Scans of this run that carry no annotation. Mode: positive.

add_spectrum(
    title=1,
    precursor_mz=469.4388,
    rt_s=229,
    data=[
    (123.047, 34),
    (133.081, 100),
    (155.077, 33),
    (166.086, 34),
    (168.103, 36),
    (177.108, 35),
    (221.136, 31),
    (258.162, 32),
    (265.162, 42),
    (271.165, 36),
    (272.825, 38),
    (301.833, 34),
    (373.194, 32),
    (439.155, 31),
    (451.283, 34),
    (461.926, 36),
    (467.004, 31),
    (467.263, 90)
]
)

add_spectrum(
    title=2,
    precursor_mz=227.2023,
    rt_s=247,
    data=[
    (75.876, 89),
    (120.952, 66),
    (125.048, 16),
    (142.013, 68),
    (180.174, 64),
    (181.153, 98),
    (182.126, 93),
    (186.957, 86),
    (198.073, 100),
    (198.185, 75),
    (208.163, 80)
]
)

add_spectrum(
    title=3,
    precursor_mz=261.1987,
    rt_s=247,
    data=[
    (115.073, 55),
    (121.057, 71),
    (127.995, 73),
    (134.044, 66),
    (171.002, 69),
    (180.947, 47),
    (185.098, 29),
    (188.921, 10),
    (196.009, 79),
    (204.021, 100),
    (217.043, 52),
    (218.867, 31),
    (220.203, 60),
    (228.274, 69),
    (249.882, 71),
    (258.220, 48),
    (259.106, 44),
    (259.247, 74)
]
)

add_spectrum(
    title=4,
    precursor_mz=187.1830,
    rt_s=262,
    data=[
    (145.926, 41),
    (163.939, 69),
    (172.065, 100)
]
)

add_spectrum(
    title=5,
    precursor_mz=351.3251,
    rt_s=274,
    data=[
    (135.083, 60),
    (207.130, 40),
    (214.859, 49),
    (226.127, 81),
    (255.134, 56),
    (256.907, 49),
    (269.120, 61),
    (306.974, 100),
    (322.147, 82),
    (349.006, 67),
    (349.182, 56),
    (349.233, 37)
]
)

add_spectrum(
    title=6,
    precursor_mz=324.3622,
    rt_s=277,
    data=[
    (116.937, 58),
    (118.934, 58),
    (130.123, 53),
    (139.964, 82),
    (148.878, 58),
    (168.025, 53),
    (208.947, 59),
    (209.077, 43),
    (227.127, 51),
    (229.210, 53),
    (244.063, 38),
    (253.123, 51),
    (285.276, 100),
    (286.281, 47),
    (289.137, 49),
    (294.186, 63),
    (303.241, 79),
    (308.289, 49)
]
)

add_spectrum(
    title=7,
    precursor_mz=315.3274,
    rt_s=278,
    data=[
    (91.049, 59),
    (121.096, 90),
    (153.093, 61),
    (181.081, 80),
    (196.807, 100),
    (202.114, 92),
    (225.081, 79),
    (237.091, 75),
    (281.250, 59),
    (294.104, 85),
    (295.218, 66),
    (296.138, 51),
    (296.231, 34),
    (299.187, 71),
    (307.124, 59),
    (308.667, 85),
    (313.213, 62),
    (313.249, 69)
]
)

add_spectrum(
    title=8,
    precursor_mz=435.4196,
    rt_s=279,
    data=[
    (171.033, 91),
    (177.113, 66),
    (178.110, 85),
    (183.102, 59),
    (211.095, 54),
    (231.187, 55),
    (235.140, 74),
    (239.154, 53),
    (268.178, 66),
    (274.049, 73),
    (284.006, 51),
    (315.843, 54),
    (325.082, 59),
    (333.295, 57),
    (334.124, 53),
    (339.250, 76),
    (355.661, 73),
    (433.254, 100)
]
)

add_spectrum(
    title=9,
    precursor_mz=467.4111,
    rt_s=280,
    data=[
    (167.034, 53),
    (171.796, 64),
    (189.096, 61),
    (223.135, 67),
    (267.149, 51),
    (277.088, 47),
    (287.144, 52),
    (295.095, 59),
    (300.361, 67),
    (320.353, 49),
    (340.039, 49),
    (383.933, 50),
    (391.156, 53),
    (398.288, 47),
    (407.895, 48),
    (434.273, 53),
    (465.253, 100),
    (465.370, 54)
]
)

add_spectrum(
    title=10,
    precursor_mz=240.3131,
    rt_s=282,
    data=[
    (97.883, 37),
    (111.946, 88),
    (119.034, 22),
    (146.855, 61),
    (160.982, 78),
    (168.981, 59),
    (181.043, 76),
    (195.127, 100),
    (198.009, 69),
    (198.093, 96),
    (206.169, 94),
    (208.852, 76)
]
)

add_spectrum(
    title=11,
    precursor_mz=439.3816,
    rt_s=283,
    data=[
    (123.080, 62),
    (137.056, 75),
    (149.089, 100),
    (158.052, 68),
    (172.133, 61),
    (184.106, 59),
    (235.119, 93),
    (258.952, 82),
    (292.139, 86),
    (321.073, 66),
    (332.907, 62),
    (339.170, 68),
    (341.148, 70),
    (355.181, 71),
    (369.215, 75),
    (436.278, 84),
    (437.205, 84),
    (437.249, 80)
]
)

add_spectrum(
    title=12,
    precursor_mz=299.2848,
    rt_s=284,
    data=[
    (135.074, 43),
    (136.112, 39),
    (149.089, 26),
    (191.044, 34),
    (202.189, 40),
    (219.062, 30),
    (230.024, 34),
    (237.036, 26),
    (240.222, 60),
    (240.254, 42),
    (245.084, 32),
    (257.246, 100),
    (261.154, 46),
    (263.122, 37),
    (266.217, 33),
    (281.210, 25),
    (289.103, 33),
    (297.369, 37)
]
)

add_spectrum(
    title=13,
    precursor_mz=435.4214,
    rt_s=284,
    data=[
    (193.081, 56),
    (214.130, 81),
    (241.833, 59),
    (273.937, 64),
    (283.775, 100),
    (286.760, 64),
    (318.174, 75),
    (350.081, 66),
    (371.229, 63),
    (373.867, 64),
    (375.458, 83),
    (378.224, 75),
    (390.110, 69),
    (411.198, 61),
    (415.238, 78),
    (419.193, 56),
    (433.183, 69),
    (433.266, 91)
]
)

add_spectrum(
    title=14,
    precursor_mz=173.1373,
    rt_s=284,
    data=[
    (108.931, 24),
    (130.005, 100),
    (133.072, 25),
    (158.110, 40)
]
)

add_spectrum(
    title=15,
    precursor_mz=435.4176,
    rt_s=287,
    data=[
    (103.137, 95),
    (132.934, 95),
    (146.097, 80),
    (240.995, 59),
    (245.115, 59),
    (254.994, 71),
    (255.093, 76),
    (258.137, 56),
    (279.877, 55),
    (335.158, 85),
    (370.133, 100),
    (377.976, 55),
    (406.683, 65),
    (406.928, 55),
    (414.234, 70),
    (427.064, 53),
    (433.247, 100),
    (433.300, 73)
]
)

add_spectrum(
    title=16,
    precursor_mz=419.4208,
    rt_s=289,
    data=[
    (155.102, 100),
    (206.013, 95),
    (212.042, 65),
    (222.881, 75),
    (227.056, 65),
    (235.107, 77),
    (248.159, 69),
    (262.152, 75),
    (315.006, 92),
    (319.184, 68),
    (377.145, 68),
    (377.315, 74),
    (382.898, 65),
    (393.948, 62),
    (399.230, 77),
    (401.257, 63),
    (417.205, 85),
    (417.281, 65)
]
)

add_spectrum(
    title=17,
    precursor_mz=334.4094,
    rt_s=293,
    data=[
    (91.053, 57),
    (152.154, 47),
    (202.891, 41),
    (226.001, 71),
    (239.090, 68),
    (247.106, 51),
    (251.221, 50),
    (278.249, 55),
    (279.019, 71),
    (280.257, 57),
    (291.113, 25),
    (296.200, 53),
    (298.264, 50),
    (301.318, 28),
    (316.298, 100),
    (320.098, 54),
    (328.681, 43),
    (332.312, 58)
]
)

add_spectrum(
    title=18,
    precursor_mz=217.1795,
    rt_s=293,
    data=[
    (154.156, 68),
    (157.055, 77),
    (164.034, 73),
    (189.019, 70),
    (201.104, 82),
    (215.057, 80),
    (215.092, 80),
    (215.119, 82),
    (215.177, 100)
]
)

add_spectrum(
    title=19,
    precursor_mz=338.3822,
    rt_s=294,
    data=[
    (83.922, 72),
    (127.070, 53),
    (133.099, 66),
    (141.087, 72),
    (199.176, 58),
    (205.054, 70),
    (205.998, 18),
    (210.111, 47),
    (219.135, 42),
    (241.060, 41),
    (277.151, 68),
    (300.275, 18),
    (306.166, 100),
    (316.176, 67),
    (319.176, 34),
    (319.201, 41),
    (333.045, 37),
    (336.223, 42)
]
)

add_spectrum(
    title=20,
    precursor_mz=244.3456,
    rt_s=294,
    data=[
    (102.963, 76),
    (105.873, 63),
    (120.845, 66),
    (143.134, 30),
    (151.010, 100),
    (159.908, 60),
    (182.871, 36),
    (184.887, 82),
    (218.114, 22),
    (223.029, 24),
    (233.113, 43),
    (242.235, 60)
]
)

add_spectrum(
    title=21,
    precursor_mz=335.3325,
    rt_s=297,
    data=[
    (83.902, 55),
    (123.044, 81),
    (156.077, 69),
    (165.083, 49),
    (167.034, 49),
    (167.067, 62),
    (179.038, 37),
    (196.121, 62),
    (197.050, 49),
    (209.085, 69),
    (236.091, 51),
    (246.113, 47),
    (275.200, 42),
    (279.235, 67),
    (304.257, 55),
    (306.256, 69),
    (316.165, 74),
    (333.165, 100)
]
)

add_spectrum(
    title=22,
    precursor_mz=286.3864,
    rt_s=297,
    data=[
    (87.932, 69),
    (116.106, 67),
    (146.111, 82),
    (157.160, 92),
    (174.010, 76),
    (205.094, 75),
    (221.999, 71),
    (225.102, 75),
    (231.969, 100),
    (235.211, 92),
    (240.122, 84),
    (244.268, 82),
    (247.000, 98),
    (248.243, 76),
    (250.191, 71),
    (270.314, 73),
    (271.194, 73),
    (277.188, 96)
]
)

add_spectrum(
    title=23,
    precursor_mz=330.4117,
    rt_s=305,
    data=[
    (107.096, 56),
    (130.047, 54),
    (141.094, 60),
    (144.985, 46),
    (151.108, 64),
    (161.025, 47),
    (196.804, 62),
    (227.055, 67),
    (230.124, 58),
    (245.077, 56),
    (263.164, 54),
    (264.285, 54),
    (287.130, 62),
    (287.687, 51),
    (294.275, 100),
    (296.292, 60),
    (306.893, 47),
    (314.293, 47)
]
)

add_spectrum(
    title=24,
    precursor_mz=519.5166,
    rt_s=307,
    data=[
    (161.126, 72),
    (219.919, 64),
    (279.115, 73),
    (315.002, 61),
    (321.163, 73),
    (377.160, 72),
    (414.898, 61),
    (421.208, 69),
    (429.040, 73),
    (459.001, 65),
    (459.283, 58),
    (473.203, 81),
    (483.351, 69),
    (499.245, 64),
    (509.989, 77),
    (516.174, 58),
    (517.305, 62),
    (517.789, 100)
]
)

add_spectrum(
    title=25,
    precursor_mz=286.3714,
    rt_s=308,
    data=[
    (97.964, 27),
    (107.082, 43),
    (159.059, 26),
    (182.855, 34),
    (200.994, 39),
    (201.053, 28),
    (209.973, 44),
    (215.055, 29),
    (225.153, 41),
    (226.148, 33),
    (233.156, 31),
    (240.227, 45),
    (245.106, 35),
    (259.142, 43),
    (268.266, 100),
    (269.267, 45),
    (278.996, 29),
    (284.225, 26)
]
)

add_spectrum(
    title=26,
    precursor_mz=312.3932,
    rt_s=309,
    data=[
    (97.093, 73),
    (135.915, 77),
    (166.112, 59),
    (197.047, 72),
    (200.016, 56),
    (250.112, 69),
    (251.142, 70),
    (254.249, 67),
    (261.186, 50),
    (272.891, 66),
    (275.187, 69),
    (276.205, 73),
    (293.201, 72),
    (294.286, 53),
    (295.205, 56),
    (297.768, 100),
    (298.269, 59),
    (310.218, 55)
]
)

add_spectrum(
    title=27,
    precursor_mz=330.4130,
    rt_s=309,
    data=[
    (95.080, 11),
    (135.006, 15),
    (193.107, 12),
    (193.195, 9),
    (204.174, 9),
    (211.067, 9),
    (211.206, 10),
    (222.035, 10),
    (262.252, 12),
    (264.264, 26),
    (265.267, 12),
    (294.279, 100),
    (295.228, 12),
    (295.283, 45),
    (312.291, 26),
    (313.266, 11),
    (313.293, 10),
    (323.152, 9)
]
)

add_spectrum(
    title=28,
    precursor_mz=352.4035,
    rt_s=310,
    data=[
    (181.030, 71),
    (202.872, 85),
    (267.153, 100),
    (271.922, 70),
    (293.167, 56),
    (293.286, 61),
    (294.211, 24),
    (295.164, 53),
    (307.187, 32),
    (307.693, 59),
    (313.144, 81),
    (313.299, 61),
    (315.925, 56),
    (324.165, 80),
    (330.986, 49),
    (333.180, 97),
    (334.238, 63)
]
)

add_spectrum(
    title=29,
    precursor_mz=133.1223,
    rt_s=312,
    data=[
    (91.004, 59),
    (98.094, 100),
    (99.971, 65),
    (101.096, 83),
    (112.955, 76),
    (114.100, 72),
    (118.054, 85),
    (122.099, 24),
    (127.106, 52)
]
)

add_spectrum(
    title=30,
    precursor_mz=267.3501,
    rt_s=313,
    data=[
    (75.052, 85),
    (97.987, 75),
    (116.072, 58),
    (181.861, 71),
    (197.106, 75),
    (203.978, 94),
    (221.004, 46),
    (229.045, 92),
    (238.262, 77),
    (248.949, 60),
    (250.246, 67),
    (252.190, 54),
    (259.049, 85),
    (260.145, 100),
    (265.169, 69)
]
)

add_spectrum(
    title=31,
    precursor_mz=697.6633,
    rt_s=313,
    data=[
    (259.126, 74),
    (277.967, 74),
    (292.197, 69),
    (294.894, 77),
    (315.013, 84),
    (319.080, 89),
    (340.249, 100),
    (367.901, 95),
    (396.313, 97),
    (397.475, 77),
    (437.206, 70),
    (453.235, 74),
    (469.320, 72),
    (478.159, 70),
    (535.193, 82),
    (613.432, 80),
    (637.290, 69),
    (695.357, 69)
]
)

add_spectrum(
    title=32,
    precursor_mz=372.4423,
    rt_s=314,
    data=[
    (95.080, 35),
    (135.118, 39),
    (194.902, 43),
    (229.120, 31),
    (253.047, 32),
    (253.213, 100),
    (254.227, 43),
    (268.286, 35),
    (303.090, 43),
    (308.884, 49),
    (313.172, 31),
    (330.128, 32),
    (335.946, 32),
    (336.276, 35),
    (343.737, 35),
    (350.007, 35),
    (355.204, 37),
    (355.269, 39)
]
)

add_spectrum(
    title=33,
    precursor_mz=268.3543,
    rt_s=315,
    data=[
    (79.097, 53),
    (97.026, 64),
    (112.009, 47),
    (136.933, 80),
    (166.066, 73),
    (176.019, 100),
    (179.139, 31),
    (195.058, 59),
    (197.187, 62),
    (238.239, 64),
    (250.252, 80),
    (251.256, 30),
    (266.178, 52),
    (266.214, 39)
]
)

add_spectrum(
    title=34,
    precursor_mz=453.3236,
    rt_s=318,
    data=[
    (122.033, 71),
    (145.079, 74),
    (147.118, 79),
    (157.100, 69),
    (173.129, 53),
    (237.122, 72),
    (247.084, 79),
    (284.114, 100),
    (314.208, 66),
    (327.149, 64),
    (340.288, 67),
    (342.215, 78),
    (364.117, 69),
    (375.207, 53),
    (392.086, 72),
    (394.181, 74),
    (409.271, 67),
    (451.263, 67)
]
)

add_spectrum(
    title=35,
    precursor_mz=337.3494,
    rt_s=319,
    data=[
    (142.160, 59),
    (150.981, 54),
    (167.111, 56),
    (203.061, 83),
    (228.256, 64),
    (233.195, 76),
    (248.124, 73),
    (254.283, 81),
    (256.088, 88),
    (259.901, 68),
    (284.228, 68),
    (291.221, 63),
    (296.755, 83),
    (311.252, 68),
    (311.768, 100),
    (319.219, 71),
    (321.259, 68),
    (335.191, 70)
]
)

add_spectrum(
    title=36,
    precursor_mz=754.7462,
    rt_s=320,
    data=[
    (259.110, 14),
    (268.129, 12),
    (337.161, 16),
    (337.231, 23),
    (345.133, 12),
    (407.189, 12),
    (428.896, 14),
    (436.956, 14),
    (437.019, 15),
    (437.131, 13),
    (437.195, 100),
    (438.199, 28),
    (439.190, 17),
    (467.249, 13),
    (577.801, 12),
    (691.270, 13),
    (699.156, 12),
    (705.415, 14)
]
)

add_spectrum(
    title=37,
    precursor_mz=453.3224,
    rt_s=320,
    data=[
    (167.098, 50),
    (172.110, 50),
    (188.096, 54),
    (195.105, 59),
    (198.934, 63),
    (199.125, 51),
    (227.074, 52),
    (245.904, 57),
    (314.995, 56),
    (318.285, 51),
    (322.219, 55),
    (360.160, 61),
    (379.975, 65),
    (409.127, 63),
    (413.230, 62),
    (435.863, 59),
    (439.239, 49),
    (451.265, 100)
]
)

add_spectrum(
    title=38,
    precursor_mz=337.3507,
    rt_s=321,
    data=[
    (111.116, 46),
    (164.118, 28),
    (219.778, 47),
    (253.025, 44),
    (280.244, 43),
    (315.341, 30),
    (318.682, 49),
    (319.226, 52),
    (335.180, 36),
    (335.221, 100),
    (335.392, 10)
]
)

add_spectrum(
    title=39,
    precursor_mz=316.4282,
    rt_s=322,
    data=[
    (150.146, 41),
    (177.164, 30),
    (181.113, 44),
    (209.964, 53),
    (217.853, 42),
    (228.936, 35),
    (240.187, 36),
    (242.065, 44),
    (247.232, 31),
    (269.268, 56),
    (280.230, 39),
    (282.271, 42),
    (283.276, 39),
    (290.943, 35),
    (300.284, 29),
    (300.305, 46),
    (313.317, 44),
    (314.321, 100)
]
)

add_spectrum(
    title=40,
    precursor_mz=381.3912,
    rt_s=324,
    data=[
    (151.054, 50),
    (187.142, 56),
    (200.107, 67),
    (207.142, 76),
    (249.107, 74),
    (258.144, 11),
    (261.084, 24),
    (263.213, 22),
    (279.143, 61),
    (330.697, 100),
    (363.295, 85),
    (364.228, 87),
    (379.146, 35),
    (379.195, 89),
    (379.258, 76)
]
)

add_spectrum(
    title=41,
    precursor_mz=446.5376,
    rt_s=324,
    data=[
    (92.862, 26),
    (141.878, 30),
    (167.104, 35),
    (174.076, 26),
    (257.125, 27),
    (335.797, 29),
    (348.219, 29),
    (350.038, 36),
    (385.226, 33),
    (386.935, 28),
    (387.173, 30),
    (406.178, 29),
    (406.832, 26),
    (415.292, 29),
    (417.127, 38),
    (427.270, 26),
    (428.262, 34),
    (444.366, 100)
]
)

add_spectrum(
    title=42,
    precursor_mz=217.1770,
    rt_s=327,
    data=[
    (85.893, 68),
    (129.038, 12),
    (138.994, 64),
    (151.110, 100),
    (170.010, 82),
    (213.113, 58),
    (215.119, 66)
]
)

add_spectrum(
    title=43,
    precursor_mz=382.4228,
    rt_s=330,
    data=[
    (86.113, 67),
    (124.042, 63),
    (132.096, 96),
    (164.115, 80),
    (193.126, 100),
    (195.103, 73),
    (234.196, 67),
    (251.155, 67),
    (282.246, 73),
    (282.286, 69),
    (292.177, 84),
    (292.926, 84),
    (322.284, 73),
    (322.845, 69),
    (325.123, 71),
    (332.915, 84),
    (365.232, 76),
    (373.691, 67)
]
)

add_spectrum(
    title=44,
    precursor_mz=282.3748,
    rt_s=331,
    data=[
    (109.064, 76),
    (111.116, 84),
    (121.101, 56),
    (123.113, 65),
    (128.882, 67),
    (129.903, 62),
    (132.167, 22),
    (133.111, 48),
    (183.087, 79),
    (195.169, 71),
    (205.907, 79),
    (223.201, 43),
    (227.740, 100),
    (252.270, 62),
    (264.263, 87),
    (265.254, 64)
]
)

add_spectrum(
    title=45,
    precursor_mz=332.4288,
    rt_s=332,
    data=[
    (105.029, 18),
    (106.043, 18),
    (137.017, 14),
    (147.989, 12),
    (148.983, 18),
    (149.059, 100),
    (173.093, 15),
    (194.081, 19),
    (223.094, 19),
    (237.073, 16),
    (251.123, 21),
    (265.919, 16),
    (285.239, 15),
    (296.293, 20),
    (297.280, 17),
    (314.307, 56),
    (315.306, 12),
    (318.122, 12)
]
)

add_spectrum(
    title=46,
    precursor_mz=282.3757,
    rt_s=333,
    data=[
    (95.080, 54),
    (105.068, 77),
    (123.960, 52),
    (143.993, 77),
    (195.812, 23),
    (209.189, 64),
    (210.986, 75),
    (222.100, 55),
    (223.056, 100),
    (226.112, 48),
    (249.178, 89),
    (252.266, 66),
    (264.260, 41),
    (265.312, 84),
    (266.279, 59),
    (268.886, 39)
]
)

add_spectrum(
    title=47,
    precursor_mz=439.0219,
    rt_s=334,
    data=[
    (85.121, 33),
    (92.941, 41),
    (115.073, 35),
    (138.092, 38),
    (205.764, 34),
    (255.163, 40),
    (279.185, 36),
    (322.066, 34),
    (343.143, 34),
    (349.181, 33),
    (380.006, 31),
    (386.136, 33),
    (395.225, 37),
    (396.194, 37),
    (436.245, 32),
    (437.152, 37),
    (437.187, 100),
    (437.232, 31)
]
)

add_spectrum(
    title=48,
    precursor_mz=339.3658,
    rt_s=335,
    data=[
    (94.950, 13),
    (109.099, 23),
    (112.081, 16),
    (200.856, 17),
    (226.133, 18),
    (242.096, 18),
    (245.050, 25),
    (249.292, 11),
    (253.146, 13),
    (299.166, 30),
    (300.166, 18),
    (303.183, 19),
    (305.113, 15),
    (320.226, 21),
    (320.792, 12),
    (321.313, 12),
    (337.099, 100),
    (337.224, 18)
]
)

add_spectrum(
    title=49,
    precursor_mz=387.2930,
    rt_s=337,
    data=[
    (77.939, 46),
    (136.918, 41),
    (138.912, 37),
    (191.105, 39),
    (237.146, 76),
    (238.159, 55),
    (267.238, 45),
    (287.070, 58),
    (294.170, 47),
    (305.113, 100),
    (319.215, 45),
    (319.244, 44),
    (320.215, 46),
    (323.117, 37),
    (323.139, 68),
    (324.120, 45),
    (330.158, 39),
    (343.138, 40)
]
)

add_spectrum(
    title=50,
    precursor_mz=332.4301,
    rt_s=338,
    data=[
    (143.096, 74),
    (157.063, 49),
    (159.047, 67),
    (190.044, 82),
    (211.061, 61),
    (225.033, 61),
    (256.238, 84),
    (258.022, 54),
    (291.174, 38),
    (293.167, 49),
    (302.140, 43),
    (313.951, 67),
    (314.279, 56),
    (314.307, 100),
    (314.364, 54),
    (330.299, 89)
]
)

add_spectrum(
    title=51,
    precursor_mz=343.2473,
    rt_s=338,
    data=[
    (125.057, 74),
    (153.078, 50),
    (173.100, 58),
    (217.064, 66),
    (222.123, 45),
    (255.229, 74),
    (266.116, 100),
    (286.979, 56),
    (297.208, 68),
    (300.167, 52),
    (302.175, 65),
    (305.018, 44),
    (305.105, 47),
    (309.304, 60),
    (323.109, 73),
    (323.156, 89),
    (327.271, 95),
    (341.181, 50)
]
)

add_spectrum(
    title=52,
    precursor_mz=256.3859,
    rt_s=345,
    data=[
    (110.055, 75),
    (125.086, 73),
    (149.126, 96),
    (163.140, 68),
    (170.966, 77),
    (175.144, 62),
    (190.887, 75),
    (196.967, 66),
    (217.032, 87),
    (218.197, 70),
    (220.203, 64),
    (229.223, 73),
    (231.097, 55),
    (231.972, 66),
    (237.217, 100),
    (239.192, 61),
    (240.264, 68),
    (254.087, 68)
]
)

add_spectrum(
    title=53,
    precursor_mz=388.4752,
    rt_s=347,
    data=[
    (109.097, 12),
    (164.113, 14),
    (182.124, 16),
    (192.941, 13),
    (193.071, 11),
    (231.994, 12),
    (245.059, 10),
    (269.128, 12),
    (269.247, 100),
    (270.256, 23),
    (271.260, 17),
    (271.778, 14),
    (307.899, 11),
    (333.191, 17),
    (333.235, 14),
    (347.136, 11),
    (366.697, 15),
    (386.331, 24)
]
)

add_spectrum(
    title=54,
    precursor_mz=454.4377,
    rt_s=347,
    data=[
    (163.148, 30),
    (167.132, 33),
    (214.119, 40),
    (215.788, 27),
    (223.163, 42),
    (238.082, 29),
    (254.957, 33),
    (255.228, 100),
    (309.252, 33),
    (329.670, 33),
    (343.129, 32),
    (349.926, 27),
    (370.042, 31),
    (394.008, 29),
    (432.030, 33),
    (435.166, 38),
    (451.272, 39),
    (452.245, 28)
]
)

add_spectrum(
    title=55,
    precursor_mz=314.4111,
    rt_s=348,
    data=[
    (98.044, 18),
    (121.093, 21),
    (135.130, 26),
    (141.987, 21),
    (196.997, 19),
    (241.961, 24),
    (257.856, 20),
    (265.173, 21),
    (266.279, 19),
    (269.187, 18),
    (278.296, 24),
    (291.029, 19),
    (292.153, 24),
    (295.106, 19),
    (296.242, 23),
    (296.295, 100),
    (297.299, 25),
    (298.314, 25)
]
)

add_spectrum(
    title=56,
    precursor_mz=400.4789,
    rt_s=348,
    data=[
    (226.948, 13),
    (239.128, 18),
    (273.329, 17),
    (281.246, 100),
    (281.946, 20),
    (282.246, 26),
    (282.280, 30),
    (284.108, 18),
    (303.173, 16),
    (314.117, 13),
    (316.962, 15),
    (323.235, 22),
    (341.336, 19),
    (346.217, 17),
    (355.967, 19),
    (383.288, 16),
    (389.259, 19),
    (391.709, 16)
]
)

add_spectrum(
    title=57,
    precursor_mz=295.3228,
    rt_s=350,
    data=[
    (105.031, 27),
    (140.181, 20),
    (142.118, 28),
    (149.058, 24),
    (160.131, 35),
    (161.136, 20),
    (165.131, 27),
    (178.049, 29),
    (180.910, 27),
    (183.135, 27),
    (204.092, 27),
    (237.141, 29),
    (247.129, 27),
    (255.217, 22),
    (257.266, 25),
    (276.003, 20),
    (279.229, 20),
    (293.244, 100)
]
)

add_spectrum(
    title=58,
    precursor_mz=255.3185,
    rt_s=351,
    data=[
    (99.038, 87),
    (111.072, 62),
    (139.112, 69),
    (151.196, 11),
    (189.189, 93),
    (191.179, 73),
    (194.148, 55),
    (196.213, 56),
    (196.942, 62),
    (198.105, 69),
    (217.108, 64),
    (219.215, 36),
    (221.140, 100),
    (253.149, 84)
]
)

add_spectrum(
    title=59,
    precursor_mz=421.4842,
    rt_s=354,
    data=[
    (125.982, 57),
    (126.074, 60),
    (151.951, 79),
    (196.908, 54),
    (199.181, 51),
    (225.945, 51),
    (258.882, 58),
    (267.153, 53),
    (296.296, 56),
    (298.296, 69),
    (318.277, 100),
    (357.153, 60),
    (360.149, 60),
    (363.332, 72),
    (367.123, 71),
    (369.047, 57),
    (401.360, 71),
    (419.250, 57)
]
)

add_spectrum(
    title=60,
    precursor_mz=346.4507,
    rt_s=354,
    data=[
    (133.074, 72),
    (165.016, 67),
    (221.789, 77),
    (255.233, 77),
    (283.253, 68),
    (286.993, 89),
    (289.950, 72),
    (297.119, 100),
    (298.125, 70),
    (299.325, 72),
    (312.982, 72),
    (315.911, 72),
    (320.062, 70),
    (323.381, 72),
    (329.315, 67),
    (329.335, 75),
    (330.320, 82),
    (344.335, 88)
]
)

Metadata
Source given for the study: Homo sapiens
Mass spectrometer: maXis
Study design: Skin swabs from many body sites of two healthy volunteers were analysed by LC-MS/MS to map the molecular composition of the skin surface in 3D. Beauty products used by the subjects and blanks are also included.
Data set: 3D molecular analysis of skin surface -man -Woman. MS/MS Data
